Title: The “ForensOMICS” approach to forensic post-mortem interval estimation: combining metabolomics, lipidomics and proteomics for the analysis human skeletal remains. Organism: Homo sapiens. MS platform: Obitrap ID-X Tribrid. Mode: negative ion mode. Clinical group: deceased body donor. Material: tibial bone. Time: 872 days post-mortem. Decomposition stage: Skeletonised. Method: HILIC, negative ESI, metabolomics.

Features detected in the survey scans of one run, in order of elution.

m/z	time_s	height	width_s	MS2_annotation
397.258	100	3.7e5	6
357.263	101	1.1e6	6	C20H37O5-
353.232	101	8.2e5	6	C20H33O5-
355.247	101	6.4e5	8
370.258	101	6.2e5	5
635.414	101	4.9e5	5
639.445	101	1.4e6	11
462.961	101	1.4e6	5
392.227	101	4.1e5	5
483.331	102	1.1e6	8	C27H47O7-
361.237	102	8.4e5	20	C22H33O4-
440.300	102	6.4e5	7
379.247	102	5.0e5	8
512.958	102	4.8e5	4
418.972	102	3.9e5	5
381.263	102	3.6e5	9
641.461	103	4.6e6	8
357.244	103	4.8e5	7
666.058	104	2.7e6	8
355.228	104	1.2e6	5
357.207	104	4.1e5	9
387.273	105	1.2e6	8
399.273	105	4.4e5	9
371.279	105	1.8e6	9	C21H39O5-
487.362	105	3.9e5	6
465.320	106	4.7e5	16
595.419	106	4.1e5	8
359.222	107	7.0e5	13
397.219	107	4.3e5	12
377.193	107	6.7e5	7
384.934	107	6.5e5	6
452.921	107	5.8e5	6
520.908	107	3.9e5	5
369.263	107	3.8e5	11
622.438	108	6.1e5	15
619.418	108	9.1e5	13
421.180	108	6.8e5	6
567.352	108	5.3e5	8
421.224	108	4.9e5	6
598.439	108	4.7e5	19
583.171	108	4.5e5	5
447.196	109	2.3e6	7
353.193	109	1.9e6	7
603.425	109	1.4e6	11
515.183	109	9.6e5	6
627.423	109	7.6e5	10
567.176	109	7.0e5	6
383.240	109	6.9e5	8
374.253	109	6.0e5	8
551.357	109	5.2e5	8
427.305	109	5.2e5	12
671.410	109	3.6e5	7
621.435	109	1.6e6	15
563.430	109	6.5e5	9
405.185	109	5.9e5	6
395.182	109	4.6e5	9
363.214	110	9.8e6	8
379.209	110	7.8e6	8
431.201	110	3.3e6	6
449.211	110	1.9e6	6
361.198	110	1.8e6	7
499.188	110	1.2e6	6
579.425	110	1.1e6	11
697.425	110	1.0e6	6
429.185	110	7.1e5	6
517.199	110	7.1e5	6
447.175	110	4.1e5	6
381.224	111	7.1e6	14
629.438	111	3.3e6	9
647.449	111	2.6e6	10
645.433	111	1.6e6	9
433.216	111	1.1e6	6
699.441	111	9.1e5	9
681.430	111	7.2e5	7
599.450	111	7.0e5	8
715.436	111	4.8e5	8
683.445	111	4.6e5	9
387.214	111	3.7e5	9
765.412	111	3.6e5	6
767.428	111	3.6e5	7
623.451	111	4.8e6	23
613.443	111	2.4e6	9	C36H62NaO6-
632.457	111	1.9e6	10
597.435	111	1.3e6	20
583.455	111	9.6e5	10
565.445	111	9.0e5	10
611.428	111	8.7e5	9
426.321	111	4.8e5	12
589.413	111	3.8e5	8
501.204	112	3.5e5	6
605.441	114	4.7e6	25
386.235	114	1.1e6	5
585.417	114	4.4e5	6
410.326	114	4.0e5	16
360.220	114	4.0e5	4
637.412	114	3.7e5	4
584.459	114	3.5e5	10
589.446	115	5.3e6	10	C36H61O6-
587.430	115	1.4e6	11
567.461	115	6.9e5	9
444.331	115	4.7e5	8
631.454	115	4.4e6	10
657.470	115	5.3e5	9
655.454	115	4.7e5	10
615.459	116	2.1e6	9
622.467	116	5.5e5	14
643.494	116	4.6e5	13
409.294	116	3.7e5	14
609.471	117	1.6e7	9
607.456	117	1.5e7	22	C36H63O7-
591.461	117	8.4e6	10	C36H63O6-
625.466	117	7.7e6	11	C36H65O8-
601.449	117	8.0e5	6
585.471	117	4.3e5	7
617.443	117	4.0e5	4
365.229	117	3.3e6	14
659.487	117	5.9e5	9
599.434	117	3.9e5	5
489.276	118	5.2e6	5
633.470	118	4.2e6	8
393.299	118	7.1e5	9
620.461	118	6.5e5	7
717.451	118	5.9e5	6
397.198	118	5.6e5	13
701.456	118	5.4e5	12
381.299	118	5.2e5	9
429.295	118	4.0e5	7
359.242	118	4.0e5	7
649.464	119	4.5e6	7
665.437	119	5.2e5	6
611.486	119	1.5e7	7
627.482	119	1.3e7	6
593.477	119	8.7e6	9
617.475	119	2.0e6	9
619.459	120	1.8e6	6
645.510	120	1.5e6	8
661.502	120	5.8e5	7
653.442	120	4.6e5	6
635.485	121	5.6e6	6
363.252	121	1.2e6	11
603.464	121	8.7e5	7
362.236	121	8.5e5	5
624.482	121	8.5e5	10
703.472	121	7.2e5	7
455.336	121	5.6e5	15
651.459	121	4.7e5	6
653.497	121	4.1e5	6
613.502	121	2.7e7	6
595.493	121	1.4e7	7
581.440	121	2.5e6	21
355.284	121	7.8e5	12
637.499	121	5.8e5	6
639.464	121	5.0e5	6
374.268	121	4.5e5	7
447.310	121	3.8e5	11
955.714	121	3.6e5	5
640.475	121	3.6e5	8
397.167	121	3.5e5	10
597.508	122	2.4e7	7
629.516	122	3.6e5	11
639.518	122	4.8e5	6
388.251	123	1.1e7	6
469.352	123	5.8e5	12
687.477	123	4.2e5	7
619.492	124	6.1e6	8
473.281	124	5.0e6	4	C28H42O4P-
400.284	124	4.1e6	5
605.480	124	2.6e6	7
773.546	124	9.4e5	4
700.549	124	7.7e5	6
395.315	124	5.7e5	14
364.284	124	5.6e5	7
624.524	124	4.2e5	10
468.368	124	3.9e5	15
368.248	124	2.4e6	11
647.522	124	1.1e6	8
663.517	124	5.5e5	9
571.492	124	4.0e5	7
637.480	125	1.0e6	7
426.299	126	4.4e6	6
727.569	126	3.8e5	6
367.245	126	1.1e7	11
383.219	126	7.6e5	12
362.253	126	4.1e5	9
599.524	127	9.7e7	7	C36H71O6-
943.752	127	1.1e6	7
621.505	127	1.4e7	8	C36H70NaO6-
489.276	127	5.7e6	6
366.300	127	3.5e6	7
631.531	127	3.2e6	10
378.300	127	2.4e6	8
641.534	127	1.9e6	6
427.303	127	1.4e6	6
399.183	127	1.4e6	9
666.566	127	1.3e6	6
726.565	127	8.5e5	6
484.308	127	7.2e5	11
678.565	127	5.8e5	6
403.250	127	4.4e5	4
638.534	127	3.6e5	5
689.492	128	1.8e6	8
664.516	128	3.5e5	22
652.550	128	6.3e5	9
625.538	129	1.5e6	5
357.216	129	4.8e5	9
745.617	129	4.7e5	11
931.717	129	4.4e5	7
392.315	129	3.5e6	6
352.284	129	2.1e6	11
692.581	129	8.4e5	4
481.352	129	6.9e5	6	C28H49O6-
384.235	129	4.3e5	9
441.320	129	4.2e5	8
397.294	129	4.0e5	6
435.232	130	1.3e6	11
396.346	130	1.2e6	7
932.532	130	5.9e5	5
452.373	130	4.4e5	7
412.305	131	3.5e5	6
645.447	131	5.0e5	11
503.220	131	3.5e5	5
423.310	132	5.0e5	6
672.467	132	3.9e5	10
357.299	133	7.4e5	8
396.310	133	5.4e5	6
677.458	134	7.1e5	12
449.326	134	6.3e5	9
426.321	135	1.1e6	7
411.310	135	7.9e5	9
402.299	135	3.9e5	6
410.362	135	5.9e5	5
610.502	135	3.6e5	14
410.326	137	1.3e6	8
428.315	138	5.1e6	6	C27H42NO3-
437.325	139	1.3e6	7
565.445	139	8.3e5	18
369.299	139	6.3e5	6
659.505	139	9.3e5	5
655.471	139	4.3e5	3
395.218	139	4.1e5	5
512.282	139	3.7e5	5
423.346	140	7.4e5	18
353.304	140	7.3e5	6
509.383	140	6.6e5	21
380.315	140	4.9e6	9	C23H42NO3-
414.321	141	6.8e5	6
398.326	141	4.0e5	9
377.141	141	6.6e5	6
462.319	141	6.2e5	8
368.315	141	5.1e5	6
416.292	141	4.7e5	5
424.378	141	4.5e5	5
921.700	141	3.6e5	18
394.331	142	9.8e6	10	C24H44NO3-
393.299	142	6.9e5	8
396.337	143	3.7e5	10
613.494	143	6.5e5	10
446.326	143	3.7e5	7
647.463	143	3.5e5	6
611.486	145	7.9e6	9
666.529	145	7.2e5	11
726.605	145	5.0e5	8
424.342	145	4.8e5	5
395.334	146	2.7e6	11
428.336	146	2.5e6	6
581.460	146	1.6e6	8
567.461	146	1.5e6	9
453.356	146	7.2e5	6
554.440	146	6.4e5	12
367.284	146	6.2e5	11
701.424	146	6.0e5	6	C40H61O10-
679.474	146	5.3e5	8
573.450	146	4.8e5	17
655.418	146	4.7e5	4
538.445	146	4.1e5	6
570.450	146	3.5e5	9
418.307	146	3.5e5	4
580.456	147	4.9e6	9
425.325	147	3.8e6	6
451.341	147	2.5e6	9
535.399	147	8.3e5	10
749.592	147	7.4e5	5
467.336	147	6.4e5	14
496.435	147	6.4e5	5
622.466	147	6.0e5	13
481.351	147	3.7e5	8
403.156	147	3.5e5	4
635.505	148	4.4e6	5
607.474	148	4.1e6	5
408.346	148	2.5e6	8
371.219	148	9.1e5	4
419.317	148	4.8e5	20
479.329	148	4.2e5	5
482.384	148	4.0e5	6
707.545	148	3.9e5	5
412.341	148	1.4e6	9
488.282	148	9.1e5	4
363.289	148	6.2e5	5
479.372	148	5.9e5	6
400.341	148	4.1e5	4
557.455	148	3.7e5	3
438.393	149	8.7e5	5
507.440	149	6.9e5	3
606.472	150	8.4e6	9
469.352	150	5.1e6	8
407.315	150	1.8e6	6
353.141	150	1.7e6	5
633.486	150	8.1e5	4	C42H65O4-
599.451	150	4.8e5	7
587.430	150	4.7e5	19
439.305	150	4.6e5	6
576.498	150	4.0e5	10
452.373	150	8.5e5	6
381.299	151	2.0e6	6
423.310	151	9.9e5	8
533.456	151	4.1e5	5	C34H61O4-
511.398	152	3.1e6	15	C30H55O6-
661.521	152	1.2e6	5
413.325	152	1.1e6	6	C24H45O5-
597.504	152	5.3e5	8
659.502	152	4.7e5	4
387.285	152	3.9e5	5
507.415	152	3.8e5	7
405.266	153	2.5e6	6
465.356	153	1.5e6	8
397.330	153	8.2e5	6
397.234	153	3.6e5	6
439.341	153	2.0e7	6	C26H47O5-
593.476	153	5.9e6	14	C36H65O6-
623.450	153	1.0e6	16
409.342	153	6.0e5	5
382.303	153	5.1e5	7
433.330	154	3.1e6	6	C27H45O4-
365.304	154	6.1e5	13
499.362	155	1.2e6	6
544.311	155	5.6e5	13
564.461	155	4.6e5	8
675.443	155	3.6e5	11
559.471	155	2.2e7	3
377.271	155	1.9e7	15
379.156	155	2.9e6	8
611.506	155	2.5e6	3
414.357	155	1.0e6	5
381.336	155	9.4e5	4
464.282	155	7.7e5	3
368.279	155	4.8e5	5
626.469	155	4.7e5	13
425.362	155	4.6e5	15
483.367	155	4.3e5	9
605.401	155	3.9e5	15
416.373	156	3.0e6	6
537.414	157	7.1e6	16
463.341	157	7.1e6	5	C28H47O5-
372.274	157	1.8e6	5	C20H38NO5-
608.459	157	1.6e6	30
624.482	157	1.2e6	8
419.351	157	9.0e5	5
526.349	157	6.3e5	5	C25H53NO8P-
379.320	157	6.1e5	9
436.281	157	4.2e5	4
552.461	157	4.0e5	5
353.182	157	1.4e6	5
351.185	157	3.9e5	5
352.188	157	3.7e5	5
422.362	158	1.4e6	7
421.330	158	3.7e5	7
395.315	158	4.8e6	5	C24H43O4-
607.456	158	3.6e6	31	C36H63O7-
658.397	158	4.8e5	43
585.487	158	4.2e5	4
499.283	158	4.1e5	5
594.508	159	5.9e5	5
590.477	159	5.0e5	8
367.242	161	9.4e5	6
415.341	161	3.6e5	5
394.261	161	4.4e5	9
513.378	161	4.1e5	5
578.513	162	8.0e5	8
367.156	162	4.0e5	5
406.306	162	3.5e5	8
628.440	165	1.5e6	6
654.456	165	8.5e5	4
671.483	165	7.9e5	4
601.422	166	1.7e6	7
644.464	166	1.4e6	4
627.437	166	1.0e6	3
608.487	167	2.3e7	8
595.492	167	4.3e6	23	C36H67O6-
453.357	167	4.2e6	7	C27H49O5-
589.445	167	4.1e6	28	C36H61O6-
663.535	167	3.0e6	3	C44H71O4-
563.430	167	2.2e6	22
449.310	167	2.1e6	43
425.337	167	9.2e5	4
582.472	167	7.5e5	13
379.267	167	6.7e5	10
637.519	167	6.6e5	3
625.466	167	6.5e5	7
897.717	167	5.4e5	5
469.351	167	4.4e5	4
